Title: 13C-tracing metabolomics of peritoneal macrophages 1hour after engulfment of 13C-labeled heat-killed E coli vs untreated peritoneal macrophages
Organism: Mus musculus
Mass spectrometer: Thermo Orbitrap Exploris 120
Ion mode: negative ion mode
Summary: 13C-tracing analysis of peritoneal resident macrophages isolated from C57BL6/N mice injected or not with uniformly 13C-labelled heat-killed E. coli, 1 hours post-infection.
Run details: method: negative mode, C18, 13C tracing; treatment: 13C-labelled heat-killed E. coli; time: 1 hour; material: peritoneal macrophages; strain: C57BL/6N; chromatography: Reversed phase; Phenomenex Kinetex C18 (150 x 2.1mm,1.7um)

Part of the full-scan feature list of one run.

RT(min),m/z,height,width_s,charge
2.14,499.292,1.6e5,14,-
2.14,435.260,1.4e5,2,-
2.14,389.218,1.2e5,2,-
2.14,199.061,1.1e5,2,-
2.14,375.203,1.6e5,2,-
2.14,459.297,1.6e5,1,-
2.14,441.322,1.5e5,2,-
2.14,287.114,1.3e5,2,-
2.14,347.262,3.3e5,18,-
2.14,365.233,2.5e5,2,-
2.14,500.279,2.5e5,1,-
2.14,503.163,2.1e5,9,-
2.14,239.093,1.4e5,5,-
2.15,253.145,1.0e6,2,1
2.15,590.446,3.3e5,1,-
2.15,389.255,2.8e5,4,-
2.15,447.172,2.6e5,10,-
2.15,345.283,2.3e5,10,-
2.15,365.203,2.3e5,4,-
2.15,459.351,1.6e5,7,-
2.15,199.134,1.5e5,2,-
2.15,415.198,1.3e5,1,-
2.15,688.582,1.3e5,2,-
2.15,289.166,1.3e5,2,-
2.15,429.286,2.2e5,8,-
2.15,582.510,2.2e5,9,-
2.15,272.231,1.5e5,1,-
2.15,312.823,1.5e5,2,-
2.16,490.892,9.7e5,2,-
2.16,486.898,7.1e5,2,-
2.16,474.879,4.9e5,1,-
2.16,492.889,4.6e5,1,-
2.16,434.865,3.1e5,1,-
2.16,491.870,3.0e5,1,-
2.16,280.931,2.8e5,1,-
2.16,478.294,2.4e5,19,-
2.16,459.327,2.3e5,10,-
2.16,868.607,2.2e5,16,-
2.16,597.367,1.9e5,10,-
2.16,794.547,1.0e5,2,-
2.16,377.290,8.6e5,20,-
2.16,318.905,8.3e5,2,-
2.16,316.908,7.2e5,2,-
2.16,320.902,3.7e5,2,-
2.16,282.928,3.4e5,1,-
2.16,476.876,3.2e5,1,-
2.16,454.274,3.1e5,12,-
2.16,403.325,2.2e5,14,-
2.16,593.390,2.0e5,8,-
2.16,217.108,2.0e5,6,-
2.16,129.092,1.8e5,5,-
2.16,225.113,1.5e5,4,-
2.16,403.270,1.4e5,2,-
2.17,596.526,9.1e5,10,-
2.17,91.022,8.5e5,1,-
2.17,343.249,5.2e5,2,1
2.17,323.223,3.8e5,2,-
2.17,352.202,3.6e5,17,-
2.17,524.278,3.0e5,2,-
2.17,417.286,2.2e5,2,-
2.17,160.038,2.0e5,6,-
2.17,493.867,1.7e5,1,-
2.17,569.333,1.6e5,2,-
2.17,401.291,1.3e5,5,-
2.17,351.231,4.9e5,2,-
2.17,378.250,4.7e5,2,-
2.17,815.487,3.9e5,1,-
2.17,369.265,3.4e5,3,-
2.17,451.291,3.3e5,11,-
2.17,852.612,2.5e5,20,-
2.17,267.197,2.1e5,9,-
2.17,219.088,2.0e5,3,-
2.17,527.253,1.7e5,6,-
2.17,305.161,1.7e5,7,-
2.17,422.302,1.2e5,2,-
2.18,297.047,1.0e6,2,-
2.18,83.050,8.3e5,2,-
2.18,417.268,5.8e5,16,1
2.18,299.223,5.5e5,2,-
2.18,339.179,3.4e5,1,-
2.18,641.358,3.3e5,1,-
2.18,346.260,3.2e5,1,-
2.18,731.568,3.1e5,1,-
2.18,65.275,2.7e5,1,-
2.18,515.359,2.4e5,1,-
2.18,359.244,2.4e5,4,-
2.18,485.312,1.8e5,8,-
2.18,543.318,1.8e5,3,-
2.18,199.170,1.5e5,10,-
2.18,611.330,1.4e5,4,-
2.18,871.522,5.7e5,1,-
2.18,665.449,2.3e5,1,-
2.18,471.296,1.9e5,1,-
2.18,525.201,1.9e5,2,-
2.18,303.181,1.7e5,1,-
2.18,768.553,1.4e5,2,-
2.19,127.040,6.7e5,2,-
2.19,183.139,6.1e5,3,-
2.19,389.288,5.4e5,3,-
2.19,194.176,3.9e5,2,-
